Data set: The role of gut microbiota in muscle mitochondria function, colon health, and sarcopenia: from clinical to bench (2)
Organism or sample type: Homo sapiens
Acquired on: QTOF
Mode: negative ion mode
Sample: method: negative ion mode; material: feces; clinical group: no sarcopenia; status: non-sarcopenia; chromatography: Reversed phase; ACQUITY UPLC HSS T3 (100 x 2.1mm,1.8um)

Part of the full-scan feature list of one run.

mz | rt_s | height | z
201.113 | 295 | 9.9e2 | -
222.832 | 295 | 4.6e2 | -
649.368 | 296 | 6.6e2 | -
489.211 | 296 | 4.9e2 | -
301.143 | 296 | 4.5e2 | -
363.942 | 296 | 3.1e2 | -
158.847 | 296 | 4.0e2 | -
485.219 | 296 | 3.3e2 | -
517.315 | 296 | 2.6e2 | -
407.279 | 297 | 6.0e2 | -
426.194 | 297 | 3.9e2 | -
533.311 | 297 | 3.9e2 | -
459.169 | 297 | 3.4e2 | -
138.020 | 297 | 1.1e3 | -
701.366 | 297 | 5.7e2 | -
491.227 | 298 | 8.5e2 | -
247.155 | 298 | 4.1e2 | -
194.928 | 299 | 9.5e2 | -
413.163 | 299 | 5.9e2 | -
201.889 | 299 | 3.9e2 | -
187.134 | 299 | 2.8e2 | -
119.037 | 299 | 3.3e2 | -
653.336 | 300 | 5.4e2 | -
692.242 | 300 | 5.2e2 | -
167.071 | 300 | 4.2e2 | -
537.297 | 301 | 6.7e2 | -
117.929 | 301 | 4.1e2 | -
187.861 | 301 | 2.6e2 | -
173.013 | 301 | 3.6e2 | -
432.241 | 301 | 3.3e2 | -
443.173 | 302 | 7.1e2 | -
407.279 | 302 | 6.2e2 | -
535.052 | 302 | 5.1e2 | -
387.112 | 302 | 4.4e2 | -
414.130 | 302 | 5.8e2 | -
396.119 | 302 | 5.5e2 | -
427.269 | 303 | 4.9e2 | -
179.841 | 303 | 4.9e2 | -
187.134 | 303 | 3.4e2 | -
458.274 | 304 | 4.9e2 | -
252.573 | 304 | 4.8e2 | -
217.850 | 305 | 5.2e2 | -
253.827 | 305 | 3.9e2 | -
565.321 | 306 | 5.6e2 | -
981.015 | 306 | 3.7e2 | -
197.930 | 306 | 2.8e2 | -
450.296 | 306 | 3.5e2 | -
110.984 | 306 | 3.1e2 | -
215.129 | 306 | 3.0e2 | -
553.292 | 307 | 4.1e2 | -
517.316 | 307 | 3.9e2 | -
427.269 | 308 | 1.3e3 | 1
581.276 | 308 | 5.8e2 | -
427.100 | 308 | 9.1e2 | -
430.242 | 308 | 5.9e2 | -
439.969 | 308 | 5.1e2 | -
401.995 | 308 | 5.0e2 | -
304.077 | 309 | 1.1e3 | -
374.088 | 309 | 7.5e2 | -
403.225 | 309 | 7.5e2 | -
473.948 | 309 | 6.6e2 | -
437.971 | 309 | 6.5e2 | -
390.057 | 309 | 5.0e2 | -
475.945 | 309 | 6.1e2 | -
311.092 | 309 | 4.8e2 | -
447.204 | 310 | 1.1e3 | -
503.335 | 310 | 7.9e2 | -
500.267 | 310 | 4.8e2 | -
222.830 | 310 | 5.8e2 | -
491.284 | 310 | 5.0e2 | -
115.077 | 311 | 3.8e2 | -
129.092 | 311 | 3.1e2 | -
331.154 | 311 | 6.2e2 | -
343.081 | 311 | 6.2e2 | -
245.895 | 311 | 4.0e2 | -
393.195 | 312 | 4.5e2 | -
197.930 | 312 | 2.9e2 | -
363.940 | 312 | 2.4e2 | -
127.871 | 312 | 3.2e2 | -
399.184 | 313 | 7.9e2 | -
299.979 | 313 | 3.9e2 | -
261.813 | 313 | 2.8e2 | -
405.263 | 313 | 8.4e2 | -
425.253 | 313 | 4.4e2 | -
201.834 | 314 | 1.1e3 | -
177.845 | 314 | 5.2e2 | -
184.876 | 314 | 2.6e2 | -
173.013 | 314 | 4.4e2 | -
477.248 | 314 | 3.7e2 | -
224.060 | 314 | 3.0e2 | -
168.030 | 315 | 8.2e2 | -
357.100 | 315 | 3.6e2 | -
194.956 | 315 | 3.5e2 | -
201.025 | 316 | 4.1e2 | -
179.108 | 316 | 5.1e2 | -
243.160 | 316 | 4.8e2 | -
568.120 | 316 | 4.7e2 | -
570.116 | 316 | 4.4e2 | -
470.274 | 317 | 1.0e3 | -
381.227 | 317 | 6.1e2 | -
